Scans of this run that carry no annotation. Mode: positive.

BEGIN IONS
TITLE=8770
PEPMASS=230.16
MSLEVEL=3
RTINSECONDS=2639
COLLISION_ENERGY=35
213.0507 999
132.9802 280
211.9709 139
69.9445 94
115.7803 52
END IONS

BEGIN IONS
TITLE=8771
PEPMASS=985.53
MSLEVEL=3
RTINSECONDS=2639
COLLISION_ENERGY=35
577.3496 999
578.2902 960
725.5261 711
957.5942 560
967.4872 367
724.4418 331
773.5149 274
512.3658 150
337.2697 150
744.8934 148
772.4041 140
776.4849 126
741.4873 126
804.3812 118
799.2888 114
513.4690 110
968.5299 108
913.4360 105
END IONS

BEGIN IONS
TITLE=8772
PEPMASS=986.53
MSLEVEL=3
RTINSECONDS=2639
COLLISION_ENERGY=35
578.4624 999
579.3528 830
958.5762 645
968.5419 524
777.5873 524
726.5590 521
577.5217 396
560.4771 380
725.5852 366
724.3638 339
774.5070 288
776.5505 255
365.2800 222
773.3541 188
696.2735 157
914.4843 153
366.2914 151
717.9473 127
END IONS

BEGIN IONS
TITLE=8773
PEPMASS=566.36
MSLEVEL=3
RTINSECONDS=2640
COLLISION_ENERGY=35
549.2842 999
538.4085 195
532.3184 181
453.3140 156
521.3470 69
340.2672 41
END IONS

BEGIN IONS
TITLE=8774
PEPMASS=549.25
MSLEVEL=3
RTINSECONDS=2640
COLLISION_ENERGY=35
532.3799 999
521.4651 339
435.2175 170
531.5118 132
480.1834 122
226.1123 59
434.3793 52
407.1342 46
243.0261 41
END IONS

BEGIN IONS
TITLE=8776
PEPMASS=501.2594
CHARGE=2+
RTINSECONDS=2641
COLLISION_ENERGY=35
772.4103 999
230.1929 242
END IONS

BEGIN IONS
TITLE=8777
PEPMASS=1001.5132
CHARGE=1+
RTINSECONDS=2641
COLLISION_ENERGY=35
985.6035 999
986.4806 847
595.4038 484
773.4903 480
594.4351 309
742.4882 284
774.5143 271
984.9751 215
596.4058 138
743.4939 127
741.5838 120
772.4396 105
578.4175 99
365.2092 99
577.4099 82
745.5115 80
366.2432 66
746.4662 51
END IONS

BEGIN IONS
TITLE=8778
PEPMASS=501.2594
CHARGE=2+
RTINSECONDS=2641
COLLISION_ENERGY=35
772.4354 999
773.4694 380
230.0944 269
594.4584 44
END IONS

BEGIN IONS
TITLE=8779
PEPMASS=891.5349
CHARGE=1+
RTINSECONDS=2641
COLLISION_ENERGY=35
566.3012 999
549.4216 325
538.4957 220
453.2742 112
532.4138 87
326.3158 72
663.3552 54
521.2828 53
END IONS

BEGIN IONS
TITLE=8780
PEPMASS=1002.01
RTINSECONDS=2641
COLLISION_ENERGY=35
984.5380 999
594.3613 549
772.4581 513
741.4305 302
985.4697 272
983.8613 149
577.3590 140
773.4642 111
744.3630 109
365.1151 89
337.2409 65
528.2603 61
595.4720 60
724.4382 54
742.4188 53
512.4025 44
END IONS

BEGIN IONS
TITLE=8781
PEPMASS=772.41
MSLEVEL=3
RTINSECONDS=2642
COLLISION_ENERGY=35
744.5204 999
528.3524 496
754.5041 358
500.3878 130
630.4263 120
675.5557 108
365.2842 97
609.4985 92
618.2964 82
467.2440 57
483.3739 51
337.3036 48
512.2897 46
END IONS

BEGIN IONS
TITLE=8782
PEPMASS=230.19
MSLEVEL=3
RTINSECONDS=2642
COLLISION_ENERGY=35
213.1057 999
133.0034 455
69.9475 107
212.0104 96
116.0337 72
END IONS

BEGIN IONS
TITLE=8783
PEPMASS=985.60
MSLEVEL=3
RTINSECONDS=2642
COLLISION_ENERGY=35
578.4319 999
577.2959 744
725.1788 705
967.5194 377
957.7295 306
773.5618 300
776.4104 172
939.7333 152
772.4315 145
741.5095 129
365.2321 118
531.4385 109
528.3846 100
822.6492 84
560.5891 83
744.6324 80
621.4283 79
775.0044 78
END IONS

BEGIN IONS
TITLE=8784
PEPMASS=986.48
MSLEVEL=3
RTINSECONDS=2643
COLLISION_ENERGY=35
578.3834 999
577.3673 833
725.4273 750
773.4390 456
957.5543 394
967.7194 375
726.4792 342
724.3104 309
579.4547 301
776.5619 296
958.5093 246
560.3740 203
365.2175 202
774.5448 160
366.3086 160
559.3607 146
968.6940 139
337.4017 134
END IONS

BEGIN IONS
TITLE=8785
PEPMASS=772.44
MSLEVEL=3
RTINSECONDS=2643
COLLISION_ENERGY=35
744.4470 999
528.4230 528
754.5526 401
500.3807 115
365.2836 107
630.3909 104
675.5257 77
609.4992 72
512.3862 57
618.3473 52
727.4119 47
END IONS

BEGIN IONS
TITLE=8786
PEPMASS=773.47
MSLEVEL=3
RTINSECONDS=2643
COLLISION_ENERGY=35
745.5460 999
529.4359 385
755.3698 350
528.2750 149
631.4345 86
365.1614 82
501.3935 75
744.8610 64
500.3735 53
512.3715 52
609.5585 46
610.4962 45
338.2822 42
676.4628 41
END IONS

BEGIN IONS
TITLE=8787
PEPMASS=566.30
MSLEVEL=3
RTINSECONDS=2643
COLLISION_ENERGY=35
549.4022 999
538.4355 252
532.4140 233
548.5563 121
453.3588 115
521.4123 67
435.0859 47
340.2352 41
END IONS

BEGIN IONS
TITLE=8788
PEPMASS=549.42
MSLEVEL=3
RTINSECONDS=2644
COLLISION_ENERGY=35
532.3906 999
521.4349 281
435.1264 122
438.2387 97
452.0463 89
531.2440 73
464.4915 54
226.0080 43
END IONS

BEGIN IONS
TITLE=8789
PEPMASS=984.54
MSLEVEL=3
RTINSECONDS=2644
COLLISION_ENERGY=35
577.3607 999
724.5059 417
772.5327 345
966.5403 268
956.6866 208
365.2651 198
512.2238 106
337.3601 93
480.2213 84
559.3505 82
722.5894 69
821.1321 49
744.3337 48
852.3541 44
476.5183 42
439.5250 41
END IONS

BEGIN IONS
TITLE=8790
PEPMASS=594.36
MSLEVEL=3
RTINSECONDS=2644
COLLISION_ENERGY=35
577.4591 999
365.2750 941
337.1953 441
462.2446 116
559.4812 88
229.9950 80
251.9447 69
440.4241 65
576.7917 43
183.0444 42
END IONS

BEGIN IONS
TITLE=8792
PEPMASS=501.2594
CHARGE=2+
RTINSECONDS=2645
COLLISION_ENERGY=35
772.4250 999
773.4313 356
230.0966 298
435.3945 55
594.3602 45
END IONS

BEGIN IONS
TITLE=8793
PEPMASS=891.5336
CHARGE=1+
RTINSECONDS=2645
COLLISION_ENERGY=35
566.3705 999
549.3012 413
538.4368 223
453.2917 154
532.4053 74
326.1900 62
521.4598 58
663.3958 58
END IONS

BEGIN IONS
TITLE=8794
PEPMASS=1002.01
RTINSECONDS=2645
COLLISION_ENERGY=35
984.5488 999
594.3514 547
772.4308 518
741.3935 303
985.5629 245
983.8157 168
577.3745 122
365.2018 94
773.4550 91
744.4362 80
724.4003 62
528.3401 59
595.4070 59
337.2278 56
742.4294 52
512.4455 52
869.3447 42
END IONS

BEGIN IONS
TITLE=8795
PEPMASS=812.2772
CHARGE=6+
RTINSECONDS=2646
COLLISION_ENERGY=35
852.0045 999
734.3444 808
984.2952 458
946.5834 394
847.6605 279
783.6639 268
678.7036 263
641.4334 249
1060.5222 245
974.2388 235
1135.2402 189
1023.0443 188
902.2217 187
694.4374 169
1023.7245 166
640.8327 164
608.3930 150
1017.7913 144
END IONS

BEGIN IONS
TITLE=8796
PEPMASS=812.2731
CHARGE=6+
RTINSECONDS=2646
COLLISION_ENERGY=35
852.0615 999
1998.9093 711
734.2500 710
641.1219 688
984.2758 634
946.8610 474
1909.0446 365
1987.8767 360
678.7903 336
974.2576 318
1017.2664 276
847.7015 270
1935.7836 265
946.2432 252
1135.6404 232
1060.1210 222
583.0040 216
1988.6254 214
END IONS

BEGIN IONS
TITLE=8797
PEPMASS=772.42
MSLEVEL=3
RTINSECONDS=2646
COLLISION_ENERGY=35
744.4022 999
528.3256 506
754.4986 451
630.4659 156
500.3406 150
365.3345 131
675.2850 97
512.3551 74
609.5936 65
618.4807 59
467.2610 56
337.1711 54
562.3052 48
END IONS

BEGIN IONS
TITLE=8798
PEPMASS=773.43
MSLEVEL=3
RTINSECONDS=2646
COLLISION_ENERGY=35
745.5494 999
744.4745 466
755.5535 454
529.3662 342
528.3003 321
754.5576 192
631.3972 137
630.3725 113
365.2141 113
501.2935 79
337.2329 72
366.3094 62
676.3773 49
660.4171 45
512.4058 44
500.4236 41
END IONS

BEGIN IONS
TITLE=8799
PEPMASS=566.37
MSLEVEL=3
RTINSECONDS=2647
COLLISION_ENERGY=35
549.3116 999
538.3826 253
532.3488 181
453.3619 138
340.1904 72
521.4431 48
452.2592 47
END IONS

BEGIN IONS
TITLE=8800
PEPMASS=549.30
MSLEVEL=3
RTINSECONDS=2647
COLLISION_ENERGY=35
532.3745 999
521.3623 316
480.2627 172
435.2578 152
531.3387 112
438.4061 68
225.9920 59
407.3299 47
452.1635 42
434.5990 42
454.5228 41
END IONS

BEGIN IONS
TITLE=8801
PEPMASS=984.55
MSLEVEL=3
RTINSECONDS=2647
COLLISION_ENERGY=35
577.2905 999
724.4636 428
772.4193 259
956.3591 244
966.5266 203
775.4624 197
365.1646 170
558.9772 89
609.2689 74
620.3382 69
337.2187 68
722.5007 61
821.4485 57
512.3812 53
528.4222 51
422.9318 50
740.4222 48
531.3673 47
END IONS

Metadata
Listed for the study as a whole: food metagenome, blank sample
Mass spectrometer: LTQ-FT (Thermo Fisher Scientific)
Sample: food: Cheeses (processed); organism: food metagenome
Dataset: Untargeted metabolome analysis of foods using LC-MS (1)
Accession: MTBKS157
